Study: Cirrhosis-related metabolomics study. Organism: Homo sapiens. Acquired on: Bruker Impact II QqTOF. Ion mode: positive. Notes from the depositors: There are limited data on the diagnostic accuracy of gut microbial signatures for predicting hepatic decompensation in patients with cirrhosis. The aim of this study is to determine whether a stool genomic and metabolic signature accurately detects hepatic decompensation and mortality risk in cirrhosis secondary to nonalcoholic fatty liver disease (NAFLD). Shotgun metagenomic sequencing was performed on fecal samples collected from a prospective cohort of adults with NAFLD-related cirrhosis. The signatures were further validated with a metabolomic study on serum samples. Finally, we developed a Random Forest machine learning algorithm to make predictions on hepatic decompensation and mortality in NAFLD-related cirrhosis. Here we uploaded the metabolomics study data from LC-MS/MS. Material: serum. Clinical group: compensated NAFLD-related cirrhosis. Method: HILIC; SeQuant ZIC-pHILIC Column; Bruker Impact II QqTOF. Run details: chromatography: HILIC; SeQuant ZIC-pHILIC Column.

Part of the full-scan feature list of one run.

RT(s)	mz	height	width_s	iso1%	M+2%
1061	811.015	8.8e2	39	84	-
1061	228.983	7.3e2	54	-	-
1061	515.175	7.1e2	15	-	-
1065	796.013	2.0e3	42	-	-
1065	920.354	1.3e3	36	-	-
1065	584.997	1.2e3	57	-	-
1065	165.013	1.2e3	42	-	-
1065	952.508	1.1e3	45	-	-
1065	993.516	9.5e2	45	-	-
1065	888.345	8.5e2	42	-	-
1067	707.990	7.3e2	36	-	-
1067	904.503	3.7e2	18	-	-
1070	870.508	1.5e3	51	-	-
1070	912.001	1.2e3	33	-	-
1070	665.505	7.0e2	14	-	-
1070	262.980	6.2e2	29	-	-
1073	624.000	1.1e3	24	-	-
1073	945.003	7.1e2	27	-	-
1073	780.994	7.1e2	27	-	-
1073	344.983	6.4e2	53	-	-
1076	728.002	2.2e3	15	-	-
1076	851.003	1.9e3	12	-	-
1076	646.001	1.7e3	12	-	-
1076	892.007	1.1e3	12	-	-
1076	803.505	1.0e3	17	-	-
1076	605.001	8.9e2	12	-	-
1079	687.001	1.9e3	15	-	-
1079	810.003	1.6e3	12	-	-
1079	851.991	1.1e3	12	-	-
1079	735.991	1.0e3	12	-	-
1079	878.497	4.7e2	12	-	-
1082	940.995	2.3e3	18	43	-
1082	687.983	1.4e3	12	-	-
1082	810.983	1.4e3	12	-	-
1082	926.984	1.3e3	18	-	-
1082	830.955	8.9e2	18	-	-
1082	682.968	7.7e2	15	-	-
1085	874.964	2.3e3	18	42	-
1085	736.966	1.3e3	15	-	-
1085	770.964	9.5e2	12	-	-
1085	818.971	8.9e2	21	-	-
1085	878.964	4.7e2	12	-	-
1088	860.952	2.3e3	15	-	-
1088	808.938	1.9e3	21	-	-
1088	106.951	1.4e3	42	-	-
1088	188.953	1.3e3	35	-	-
1088	666.957	8.4e2	24	-	-
1088	436.961	6.8e2	23	-	-
1091	502.950	1.3e3	24	-	-
1091	876.925	1.3e3	12	-	-
1091	682.932	1.2e3	15	-	-
1091	890.941	1.1e3	18	-	-
1091	748.958	1.0e3	21	-	-
1091	764.932	1.0e3	22	-	-
1091	906.916	8.1e2	15	-	-
1091	272.957	7.3e2	12	-	-
1094	712.919	2.2e3	25	35	36
1094	352.960	1.6e3	28	-	-
1094	600.928	1.4e3	25	-	-
1094	584.955	1.2e3	25	-	-
1094	616.943	9.9e2	12	-	-
1094	400.920	8.2e2	24	-	-
1094	420.949	7.9e2	21	-	-
1097	660.906	2.2e3	22	-	-
1097	742.911	1.4e3	16	-	-
1097	810.899	1.3e3	19	-	-
1097	780.903	1.1e3	19	-	-
1097	892.895	8.4e2	12	-	-
1097	676.878	7.9e2	20	-	-
1097	862.915	7.5e2	16	-	-
1097	140.936	6.2e2	18	-	-
1100	534.899	1.8e3	24	-	-
1100	728.892	1.5e3	21	-	-
1100	368.933	1.5e3	31	-	-
1100	518.923	1.4e3	28	-	-
1100	714.883	9.3e2	13	-	-
1100	468.910	9.2e2	24	-	-
1100	436.922	9.1e2	23	-	-
1100	498.901	8.0e2	20	-	-
1100	594.873	7.8e2	16	-	-
1103	496.901	2.2e3	23	-	-
1103	646.892	2.0e3	16	-	-
1103	482.884	1.4e3	20	-	-
1103	452.895	9.3e2	22	-	-
1103	566.882	8.7e2	20	-	-
1103	662.867	8.5e2	15	-	-
1103	796.879	7.3e2	16	-	-
1103	484.882	6.5e2	12	-	-
1103	826.864	4.9e2	13	-	-
1103	520.880	4.9e2	21	-	-
1103	175.118	4.4e2	15	-	-
1104	302.904	2.4e3	23	-	-
1104	564.888	2.4e3	22	-	-
1104	204.927	1.9e3	31	-	-
1104	414.897	1.6e3	18	-	-
1104	384.908	1.3e3	23	-	-
1104	566.888	9.8e2	14	-	-
1104	332.894	9.8e2	23	-	-
1104	236.916	9.7e2	29	-	-
1104	219.947	9.7e2	31	-	-
